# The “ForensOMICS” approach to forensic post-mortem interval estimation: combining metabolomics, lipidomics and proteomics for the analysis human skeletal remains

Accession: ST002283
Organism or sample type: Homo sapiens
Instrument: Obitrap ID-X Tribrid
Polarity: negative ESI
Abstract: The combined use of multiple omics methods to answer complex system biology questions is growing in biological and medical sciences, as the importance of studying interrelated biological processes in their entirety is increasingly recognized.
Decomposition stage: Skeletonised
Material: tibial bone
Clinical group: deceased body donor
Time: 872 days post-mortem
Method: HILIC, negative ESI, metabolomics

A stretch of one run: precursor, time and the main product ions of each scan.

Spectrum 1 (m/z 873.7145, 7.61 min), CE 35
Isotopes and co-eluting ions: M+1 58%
# strong
281.2473	311.2212	593.4751
# medium
105.9986	118.1049	144.0385	152.8810	229.2607	293.2110	299.2574	304.2481	425.1193	585.8832	671.0256	870.0050

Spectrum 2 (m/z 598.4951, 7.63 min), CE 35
# strong
91.8820	107.1126	277.7552	371.0203	431.5112	499.4438

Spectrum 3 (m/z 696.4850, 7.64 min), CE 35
# strong
100.9328	115.9200	158.9746
# medium
98.8889	106.9101	133.0179	143.8288	210.1090	343.8659	347.3546	543.3576	655.7751

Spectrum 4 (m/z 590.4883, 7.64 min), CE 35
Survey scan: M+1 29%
# strong
173.4055
# medium
74.7252	107.8170	121.4346	124.7745	130.2830	189.1591	201.4264	223.2360	242.4170	312.4756	343.4017	447.5791	484.6046

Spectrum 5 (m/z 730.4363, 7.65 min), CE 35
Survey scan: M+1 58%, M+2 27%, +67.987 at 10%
# strong
463.2897	552.3383	553.3406	595.3878	685.4382
# medium
91.9271	136.8874	203.0469	235.0038	271.1876	362.9600	375.2398	376.2405	462.2881	547.4095	594.3823	683.3940

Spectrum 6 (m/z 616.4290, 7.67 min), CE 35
# strong
78.9182	480.2949	570.3449
# medium
375.2374	462.2835	554.3132	570.2963

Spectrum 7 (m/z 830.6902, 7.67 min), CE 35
# strong
221.1532	236.1042	279.2313	293.1745	770.5685
# medium
98.9349	105.9333	115.0956	130.0657	176.1791	182.9009	216.0968	265.3210	281.2480	291.2451	318.1777	546.6765	569.5075	770.7993

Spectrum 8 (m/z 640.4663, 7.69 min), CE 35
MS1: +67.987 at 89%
# strong
102.9562
# medium
166.8413	178.9395	182.8448	257.2332	316.8794	355.7528	450.9063

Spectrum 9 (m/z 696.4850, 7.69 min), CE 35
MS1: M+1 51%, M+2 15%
# strong
100.9329	115.9200	158.9746

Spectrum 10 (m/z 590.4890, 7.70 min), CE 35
# strong
106.9231	146.8831	223.2232	267.2754	415.4385	455.2596	590.4945

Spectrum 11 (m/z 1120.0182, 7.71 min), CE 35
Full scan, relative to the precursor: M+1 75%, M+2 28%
# strong
536.5023
# medium
237.2209	280.2628	582.5070

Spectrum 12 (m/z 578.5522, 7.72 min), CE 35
# strong
109.0025	147.2956	147.3053	147.3155	147.3250	147.3357	173.4022	173.4118
# medium
87.2432	99.1474	99.2092	147.2863	162.3196	178.9665	184.3329	291.5741	309.4127	344.5505	558.1517

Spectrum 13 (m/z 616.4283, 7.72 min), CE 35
# strong
78.9182	480.2953	570.3450
# medium
375.2372	462.2846	554.3142
# weak
552.3362

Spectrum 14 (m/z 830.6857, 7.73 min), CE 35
# strong
220.1455	221.1534	236.1040	293.1745
# medium
124.9096	127.9391	154.8772	156.1552	169.8484	193.9503	229.9292
# weak
92.0790

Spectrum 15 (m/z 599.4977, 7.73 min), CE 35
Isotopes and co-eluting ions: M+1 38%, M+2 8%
# strong
463.2720	553.3243
# medium
98.8675	105.9802	126.9083	223.8694	469.9172

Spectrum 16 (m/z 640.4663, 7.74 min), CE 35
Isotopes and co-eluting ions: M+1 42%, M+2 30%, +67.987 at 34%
# strong
102.9562
# medium
94.9939	283.1968	284.2267	575.4359

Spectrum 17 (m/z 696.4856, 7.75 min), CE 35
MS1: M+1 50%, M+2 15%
# strong
100.9329	115.9199	158.9746
# weak
130.9828

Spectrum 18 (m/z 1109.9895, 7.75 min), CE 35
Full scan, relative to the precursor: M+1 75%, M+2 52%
# strong
572.4785

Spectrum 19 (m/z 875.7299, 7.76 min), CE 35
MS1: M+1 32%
# strong
281.2469	311.2213	593.4759	875.7292
# medium
171.1018	226.9651	279.2297	293.2113	299.2570	312.2253	328.2659	369.3063	393.3542	456.4203	469.1573	469.8359	573.7217	611.4897	652.2087	697.8558	735.4203
# weak
103.9611	112.9851	139.9937	142.1535

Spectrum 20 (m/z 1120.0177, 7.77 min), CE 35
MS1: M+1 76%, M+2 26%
# strong
196.7943	536.5027	537.5054	538.5085	746.9150
# medium
127.1508	135.1045	152.1182	154.1167	166.0440	192.0114	221.1606	222.9421	232.0197	251.2625	271.0181	285.8585	309.0245	902.0428	1005.5857

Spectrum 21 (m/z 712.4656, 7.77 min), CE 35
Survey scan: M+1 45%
# strong
146.9615	174.9564
# medium
118.9669	229.1165	370.3760	592.5253
# weak
213.0049	548.2229

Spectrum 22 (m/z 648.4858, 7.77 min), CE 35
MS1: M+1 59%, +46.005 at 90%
# strong
110.9751
# medium
480.2950

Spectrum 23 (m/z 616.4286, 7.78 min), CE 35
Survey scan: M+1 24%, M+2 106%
# strong
78.9183	480.2953	570.3451
# medium
375.2376	462.2859	554.3134

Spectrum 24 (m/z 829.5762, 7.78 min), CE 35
# strong
96.9595	107.0896	107.9762	112.8595	112.9514	116.1030	120.8922	124.9070	237.7747	238.8360	250.0782	318.8188	346.3993	349.3988	524.9379	538.3728	540.0364	693.4611	713.0544

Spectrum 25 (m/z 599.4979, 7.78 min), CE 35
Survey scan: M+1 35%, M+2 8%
# strong
345.6851	463.2716	496.9303	553.3217	599.5000
# medium
158.1631	296.8636	322.3293

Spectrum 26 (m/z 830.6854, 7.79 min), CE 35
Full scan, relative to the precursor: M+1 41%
# strong
173.8409	221.1532	236.1040	248.1566	293.1742	448.1442	464.8244	485.2784	694.4646	761.9512	793.7410
# medium
88.9892	108.9936	111.9697	133.1711	135.8302	158.9078	200.8056	261.9777	426.3411

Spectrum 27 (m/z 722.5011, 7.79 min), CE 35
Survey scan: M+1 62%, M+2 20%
# strong
100.9337	115.9208	158.9758
# medium
255.2327
# weak
172.0609	239.1967	326.7504	346.1623	372.8903

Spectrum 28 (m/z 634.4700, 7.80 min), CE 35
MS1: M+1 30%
# strong
96.9596	96.9689	310.2827	578.2849	588.5127
# medium
128.0429	347.6823	414.4783	475.3475	522.4424	566.7784	623.2980

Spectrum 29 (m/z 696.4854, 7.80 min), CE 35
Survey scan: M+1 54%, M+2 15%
# strong
100.9329	115.9200	158.9746

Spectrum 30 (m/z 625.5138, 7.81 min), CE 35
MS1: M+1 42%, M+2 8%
# strong
84.9877	106.9338	141.8629	181.9090	221.1553	254.1850	270.9848	281.2142	314.3780	315.0613	347.8354	400.4073	409.2487	447.1581	572.6509	579.2556

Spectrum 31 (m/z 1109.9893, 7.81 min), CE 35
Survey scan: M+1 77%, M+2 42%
# strong
108.8879	166.8758	169.1820	174.0165	572.4750	643.7695	827.3340

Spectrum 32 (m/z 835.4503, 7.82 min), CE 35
# strong
112.9849	631.4875	699.5589	789.6070
# medium
107.0523	130.9637	136.0526	154.1189	178.8519	281.2466	767.4002
# weak
92.9893

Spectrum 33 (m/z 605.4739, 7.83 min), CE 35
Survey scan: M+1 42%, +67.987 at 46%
# strong
255.2318	281.2472	605.4747
# medium
100.9331	115.9202	158.9749	299.2578	537.4867
# weak
95.0872	124.8643	131.1095	179.0685	316.3554

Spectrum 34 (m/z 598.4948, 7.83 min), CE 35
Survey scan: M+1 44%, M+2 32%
# strong
281.2469	378.0423	463.2715	553.3210	563.5033	565.0178	582.8367
# medium
107.0629

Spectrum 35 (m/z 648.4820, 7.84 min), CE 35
# strong
110.9751	124.8409	176.1541	211.0428	213.8182	281.2476	282.2504	480.2944	564.5074	612.3909	648.4783
# medium
107.0342	558.1087

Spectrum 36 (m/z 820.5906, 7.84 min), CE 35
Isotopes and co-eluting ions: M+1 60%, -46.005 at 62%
# strong
281.2471	563.5026
# medium
117.9676	146.0813	162.8469	180.1461	196.2255	212.0071	222.0633	299.2571	301.1700	381.6541	628.2468	798.9776

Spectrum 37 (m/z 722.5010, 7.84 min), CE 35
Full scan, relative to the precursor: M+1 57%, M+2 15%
# strong
100.9337	115.9208	158.9758
# medium
255.2334	537.4922
# weak
281.2491

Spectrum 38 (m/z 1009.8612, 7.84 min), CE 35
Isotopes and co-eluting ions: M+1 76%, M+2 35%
# strong
281.2469	563.5020
# medium
299.2575

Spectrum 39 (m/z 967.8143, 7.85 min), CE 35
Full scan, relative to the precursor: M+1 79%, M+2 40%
# strong
281.2469	563.5016
# medium
299.2576

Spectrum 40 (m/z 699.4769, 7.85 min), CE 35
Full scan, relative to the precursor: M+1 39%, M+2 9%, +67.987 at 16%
# strong
112.9858	281.2493	563.5062	631.4943
# medium
299.2598

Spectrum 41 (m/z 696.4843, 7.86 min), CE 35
# strong
100.9329	115.9201	127.8643	158.9742	307.1402	385.2161	430.7237	488.2235	499.7970	692.6494

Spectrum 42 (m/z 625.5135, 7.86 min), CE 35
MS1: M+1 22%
# strong
91.9118	151.1365	236.1038	299.0799	315.0612	333.8973	371.6991	447.1570	547.6573

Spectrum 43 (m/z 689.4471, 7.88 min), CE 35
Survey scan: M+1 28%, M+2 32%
# strong
102.9561	281.2467	463.2867	553.3357	621.4603	643.3856
# medium
80.8724	88.0781	155.9084	175.9056	260.0432	266.3154	552.3344

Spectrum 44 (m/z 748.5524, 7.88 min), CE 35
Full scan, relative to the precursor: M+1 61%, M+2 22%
# strong
281.2468	563.5016
# medium
299.2572

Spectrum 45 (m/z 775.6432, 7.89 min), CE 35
# strong
693.4640	717.5892
# medium
92.8961	122.0293	122.0343	131.1703	156.8829	161.9505	168.0421	242.2793	279.7735	307.9457	355.4390	400.6888	464.3497	583.6829	634.0505	743.4252

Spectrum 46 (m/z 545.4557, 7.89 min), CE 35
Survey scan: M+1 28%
# strong
545.4550
# medium
481.2974	487.4133	499.3084
# weak
107.0425	197.7994	199.9283	200.9933	207.9968	243.9561	258.0900	292.1661	367.2840	410.9978

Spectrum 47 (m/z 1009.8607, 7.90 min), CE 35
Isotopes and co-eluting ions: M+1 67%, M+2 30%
# strong
281.2469	563.5016
# medium
299.2574

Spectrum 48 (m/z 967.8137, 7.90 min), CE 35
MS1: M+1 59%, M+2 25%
# strong
281.2469	563.5014
# medium
299.2576

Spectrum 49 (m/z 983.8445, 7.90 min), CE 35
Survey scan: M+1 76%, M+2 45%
# strong
255.2315	537.4865
# medium
274.0830	281.2473	299.2580	321.0851	355.4001	382.1924	494.2729	601.9910	825.8768	909.1125
# weak
140.0031	242.1054	470.3646

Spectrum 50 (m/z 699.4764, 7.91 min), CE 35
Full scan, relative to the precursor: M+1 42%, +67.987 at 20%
# strong
112.9858	281.2492	631.4944
# medium
299.2597	563.5064

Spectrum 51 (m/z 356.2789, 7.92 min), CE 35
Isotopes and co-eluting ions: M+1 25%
# strong
356.2790
# medium
79.0083	81.0798	104.0831	108.1469	110.0473	128.1259	278.2078	280.1542
